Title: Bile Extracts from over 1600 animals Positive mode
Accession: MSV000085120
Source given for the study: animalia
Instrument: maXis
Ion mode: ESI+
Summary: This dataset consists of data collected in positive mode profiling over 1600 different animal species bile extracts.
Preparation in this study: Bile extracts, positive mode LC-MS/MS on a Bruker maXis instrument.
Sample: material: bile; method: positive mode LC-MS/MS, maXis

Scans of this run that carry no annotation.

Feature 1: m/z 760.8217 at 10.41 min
strong (>30%): 226.9511 216.9222
medium (5-30%): 218.9192 158.9611 420.8954 227.9541 135.0021 420.8689 294.9323 352.8963 226.9047 362.9245
weak (<5%): 200.9425 312.0385 430.9103 354.8941 464.9226 218.0777

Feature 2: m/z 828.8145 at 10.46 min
strong (>30%): 226.9502 216.9223
medium (5-30%): 158.9654 352.8972 420.8779 354.8950 135.0034 226.8925 422.8771 556.8508 362.8968 294.9366 704.5840 200.9544 485.2063 227.9550 286.9172 430.9176

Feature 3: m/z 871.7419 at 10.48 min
strong (>30%): 871.7437
medium (5-30%): 869.7250 321.2365 615.5000 616.4946 319.2214 270.9846
weak (<5%): 613.4753 200.9551 226.9459 362.9251 551.4870 573.4897 158.9617 869.6052 617.5012 573.4495 552.4924

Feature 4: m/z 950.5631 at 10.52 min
strong (>30%): 226.9513
medium (5-30%): 294.9331 158.9670 678.5939 474.9384 420.8863 679.6010 336.9302 546.8053 947.7908 270.9729 430.9201 294.8900 608.8746
weak (<5%): 404.9124 609.8802 200.9521 242.0924

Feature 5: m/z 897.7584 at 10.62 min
strong (>30%): 897.7545 226.9510
medium (5-30%): 321.2383 641.5278 216.9220 352.8967 895.7480 158.9651 615.4961 599.5108 322.2372 430.8928 895.6677 362.9377 642.5218 420.8973 294.9280 200.9458

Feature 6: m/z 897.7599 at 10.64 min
strong (>30%): 897.7606 226.9516 321.2400
medium (5-30%): 319.2214 895.7012 322.2428 352.8961 895.7628 420.8856 641.4670 158.9654 641.5065 895.6392 216.9153 615.4688 488.8684 362.9310 200.9498

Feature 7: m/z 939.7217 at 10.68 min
strong (>30%): 871.7351 872.7367
medium (5-30%): 226.9500 873.7501 873.7122 869.7152 430.9162 870.7259 871.5134 270.9803 615.4886 874.7203 872.5802 873.6089 319.2242 566.8636 869.6414 870.6297

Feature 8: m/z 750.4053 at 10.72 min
strong (>30%): 709.3745 710.3724 711.3785
medium (5-30%): 226.9477 712.3987 709.2813 712.3704 710.2882 216.9139 218.9161 270.9839 342.8716 135.0004
weak (<5%): 712.2910 693.3207 352.8894 270.9613 344.2234

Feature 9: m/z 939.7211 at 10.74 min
strong (>30%): 871.7326 872.7455
medium (5-30%): 226.9486 873.7373 869.6910 615.4921 870.7374 871.5757 616.4940 362.9262 270.9771
weak (<5%): 551.4932 321.2257 874.7538 615.4086 337.2310 873.5577 668.6042

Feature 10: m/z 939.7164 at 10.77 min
strong (>30%): 871.7361 872.7375
medium (5-30%): 869.7101 226.9485 873.7418 871.6102 870.7003 870.7480 615.4975 616.5039 874.7266 869.5806
weak (<5%): 868.6955 216.9253 873.6520 319.2246 158.9581 321.2403

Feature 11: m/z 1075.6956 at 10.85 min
strong (>30%): 226.9505 158.9657 871.7407
medium (5-30%): 872.7223 869.6985 464.8993 870.7048 874.7421 491.1037 321.2374 199.1299
weak (<5%): 868.6915 873.7621 158.9270 216.9242

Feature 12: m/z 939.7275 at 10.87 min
strong (>30%): 871.7329 872.7379
medium (5-30%): 869.7201 873.7371 870.7381 321.2365 615.5057 871.5835 226.9538
weak (<5%): 616.5028 319.2140 873.6348 870.6217 551.5029 874.7416 613.5017 430.9000 935.6848

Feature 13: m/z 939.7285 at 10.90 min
strong (>30%): 871.7393 872.7399 869.7278
medium (5-30%): 870.7227 873.7354 872.6202 615.4966 873.6671 319.2226 871.5673 321.2341 226.9485 270.9742
weak (<5%): 871.5239 874.7513 362.9278 613.4767 158.9686

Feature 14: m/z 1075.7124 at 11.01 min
strong (>30%): 226.9504 158.9640
medium (5-30%): 869.7157 872.7377 871.7411 872.6731 871.7014 870.7183 873.7298 227.9576 871.6321 869.6106 373.0760

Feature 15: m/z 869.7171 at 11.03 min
strong (>30%): 869.7184
medium (5-30%): 319.2180 613.4789 321.2353 615.4947 320.2237
weak (<5%): 551.5003 614.4833 616.4916 573.4835 615.4283 575.4967 552.5001 319.1537 573.4246 322.2346 574.4908 587.4640

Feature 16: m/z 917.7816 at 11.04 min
strong (>30%): 917.7696 850.6737 915.7644
medium (5-30%): 226.9468 914.7311 851.6728 852.6718 661.5206 337.2321 339.2579 913.7658 850.5382 851.6136 335.2231 337.2031 633.4875 634.5163 340.2351

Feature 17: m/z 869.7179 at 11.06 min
strong (>30%): 869.7203
medium (5-30%): 319.2227 613.4762 615.4961 321.2372
weak (<5%): 614.4880 320.2291 551.4954 616.5020 573.4813 322.2327 552.5046 226.9545 575.4811 319.1575 319.1291 279.1971 617.4930

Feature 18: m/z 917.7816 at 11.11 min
strong (>30%): 917.7794
medium (5-30%): 850.6724 226.9510 915.7825 914.7552 851.6581 913.7581 339.2406 633.5021 661.5583 335.2047 850.6053 579.5399 852.6954 337.2206 639.5208
weak (<5%): 634.4620 634.5000

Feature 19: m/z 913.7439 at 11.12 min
strong (>30%): 913.7468 843.6932 844.7188 335.2165
medium (5-30%): 911.7368 321.2437 226.9477 661.5471 339.2369 337.2285 850.6776 657.4948 846.5026 845.7283 911.6801 634.5253 911.8008 268.9765

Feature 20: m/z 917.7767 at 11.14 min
strong (>30%): 917.7811
medium (5-30%): 915.7604 914.7466 339.2496 226.9500 633.4986 340.2532 915.6958 913.7365 661.5362
weak (<5%): 850.6740 662.5461 270.9654 337.2366 852.6714 851.6862 335.2101 277.2045

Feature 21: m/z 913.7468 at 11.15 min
strong (>30%): 913.7480 843.7120 226.9555 335.2163
medium (5-30%): 339.2405 337.2274 910.7086 657.5099 629.4639 338.2339 633.5109 661.5433 331.1876 911.8538 631.4592 844.5863 400.9354 846.4792

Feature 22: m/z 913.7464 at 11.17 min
strong (>30%): 911.7292 843.6973 335.2166 226.9446 843.7411 844.6926 850.6404 337.2312 843.6562 158.9648 845.6708 633.5071 339.2078 336.2189 490.0742
medium (5-30%): 657.4901 474.9705

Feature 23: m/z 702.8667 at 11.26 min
strong (>30%): 226.9493
medium (5-30%): 158.9637 294.9395 362.9204
weak (<5%): 355.0578 227.9535 298.9738 437.0926 299.1149

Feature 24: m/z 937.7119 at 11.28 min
strong (>30%): 871.7256 869.7153 870.7169 872.7501
medium (5-30%): 226.9532 319.2186 871.6022 873.7387 870.6254 321.2329 270.9783 613.4444 615.4827 158.9663 872.6002 614.4943 871.4746 320.2226

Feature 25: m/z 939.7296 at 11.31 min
strong (>30%): 871.7361 869.7204 872.7391 870.7143
medium (5-30%): 226.9505 869.6179 873.7550 319.2305 871.5795 873.6743 615.4980 321.2385 613.4778 872.6328 616.4971
weak (<5%): 874.7287 937.7527 614.4867

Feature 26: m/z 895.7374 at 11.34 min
strong (>30%): 895.7411 319.2218
medium (5-30%): 613.4749 321.2317 639.4937 320.2174 641.4984 614.4799 640.5001
weak (<5%): 158.9632 615.4957 639.4211 226.9560 616.4787 642.4864 577.5408 599.4990 251.2365

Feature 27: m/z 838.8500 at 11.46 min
strong (>30%): 226.9529
medium (5-30%): 430.9132 158.9657 294.9389 362.9124 706.6335 498.8964 707.6534
weak (<5%): 362.8257 368.8707 435.0997 156.9908 352.8712 707.5813 327.0768 498.8305

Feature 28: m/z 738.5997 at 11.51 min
strong (>30%): 670.6067 671.6155
medium (5-30%): 226.9536 672.6108 671.5319 674.6068
weak (<5%): 260.9413 672.4302 387.0063 301.0151 673.6183 362.9225 670.4411 185.7830

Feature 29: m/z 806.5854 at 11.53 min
strong (>30%): 670.6153 671.6160
medium (5-30%): 672.6128 670.5162 674.6129 226.9490 671.5159 270.9649 158.9654 158.9489
weak (<5%): 212.2398 362.9037 674.5339 373.2143 672.5293 134.9913 671.4815 466.9269

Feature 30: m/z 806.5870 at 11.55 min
strong (>30%): 670.6017 671.6107
medium (5-30%): 672.6288 270.9695 672.6012 671.5032 226.9340 135.0017 674.6162 672.5444
weak (<5%): 430.9132 670.3868 150.9100 468.0430 675.6312 670.4513 133.9756 147.9970
